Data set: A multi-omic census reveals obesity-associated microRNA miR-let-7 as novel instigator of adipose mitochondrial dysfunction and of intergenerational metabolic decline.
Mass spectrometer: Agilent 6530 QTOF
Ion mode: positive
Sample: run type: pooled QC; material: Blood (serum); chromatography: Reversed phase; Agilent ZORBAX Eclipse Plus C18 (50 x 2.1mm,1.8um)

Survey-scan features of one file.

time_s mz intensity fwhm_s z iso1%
118 418.251 1.9e3 3 - -
118 216.056 1.6e3 4 - -
118 432.238 1.6e3 3 - -
118 353.093 1.6e3 3 - -
118 549.347 1.4e3 2 - -
118 470.191 1.3e3 3 - -
118 366.131 9.9e2 4 - -
118 175.120 8.0e2 7 - -
119 232.029 2.3e3 3 - -
119 504.260 1.6e3 3 1 30
119 317.120 1.2e3 3 - -
119 221.999 8.3e2 4 - -
119 144.065 7.0e2 2 - -
119 333.163 1.1e3 3 - -
119 192.037 6.8e2 3 - -
120 193.097 3.2e3 3 - -
120 251.066 2.7e3 3 - -
120 364.128 8.0e2 3 - -
120 231.172 8.2e2 2 - -
120 194.107 7.7e2 2 - -
120 196.059 7.4e2 2 - -
120 113.034 2.6e3 3 - -
120 117.055 1.4e3 6 - -
121 428.079 2.5e3 3 - -
121 99.044 1.2e3 4 - -
121 178.120 1.1e3 3 - -
121 924.015 1.4e3 48 - -
121 184.983 8.2e2 3 - -
121 419.315 7.3e2 3 - -
121 123.053 7.2e2 4 - -
121 223.992 8.5e2 5 - -
122 314.133 1.7e3 3 - -
122 224.126 9.6e2 6 - -
122 139.964 9.3e2 20 - -
122 316.137 3.1e3 5 - -
122 110.011 1.3e3 7 - -
122 144.062 1.0e3 5 - -
122 180.989 7.9e2 3 - -
122 295.157 3.8e3 6 1 20
122 234.133 1.0e3 4 - -
122 142.958 8.4e2 8 - -
123 174.124 8.5e2 2 - -
123 154.079 8.4e2 2 - -
123 130.966 7.3e2 12 - -
123 223.070 1.8e3 3 - -
123 195.993 1.1e3 3 - -
123 201.087 7.4e2 3 - -
124 167.013 1.3e3 8 - -
124 147.108 8.2e2 4 - -
124 183.985 7.2e2 10 - -
124 186.075 1.4e3 5 - -
124 269.102 1.0e3 2 - -
124 113.962 9.9e2 5 - -
124 61.038 8.7e2 23 - -
124 90.509 8.2e2 9 - -
125 274.129 1.9e3 3 - -
125 185.041 1.6e3 2 - -
125 87.045 3.0e3 3 - -
125 200.001 2.6e3 4 1 22
125 149.018 2.4e3 3 - -
125 313.041 2.2e3 4 - -
125 233.060 1.9e3 2 - -
125 241.025 1.7e3 3 - -
125 335.029 1.2e3 3 - -
125 59.052 1.0e3 3 - -
125 247.046 9.3e2 3 - -
125 221.023 7.9e2 4 - -
125 263.071 7.7e2 3 - -
125 145.048 3.0e3 9 - -
125 127.038 2.2e3 4 - -
125 329.009 1.8e3 3 - -
125 216.045 1.0e3 4 - -
125 188.053 9.4e2 2 - -
125 445.084 7.0e2 3 - -
126 322.052 1.6e3 2 - -
126 105.054 1.1e3 4 - -
126 113.964 1.0e3 5 - -
126 188.049 9.7e2 4 - -
126 189.009 8.9e2 5 - -
126 253.146 7.3e2 3 - -
126 289.071 1.5e3 3 - -
126 273.156 1.2e3 4 - -
126 213.980 6.8e2 4 - -
126 311.052 8.0e2 4 - -
126 230.156 7.4e2 2 - -
127 136.049 2.3e3 3 - -
127 234.129 8.7e2 2 - -
127 419.318 7.9e2 12 - -
127 195.995 7.8e2 2 - -
127 574.159 1.6e3 3 - -
127 122.964 1.4e3 18 - -
127 191.022 1.1e3 4 - -
128 443.129 3.2e3 2 1 29
128 178.123 1.1e3 11 - -
128 101.078 9.5e2 7 - -
128 149.022 8.4e2 1 - -
128 369.013 1.1e3 3 - -
128 215.136 8.1e2 4 - -
128 408.149 3.4e3 4 1 21
128 537.167 2.5e3 2 1 24
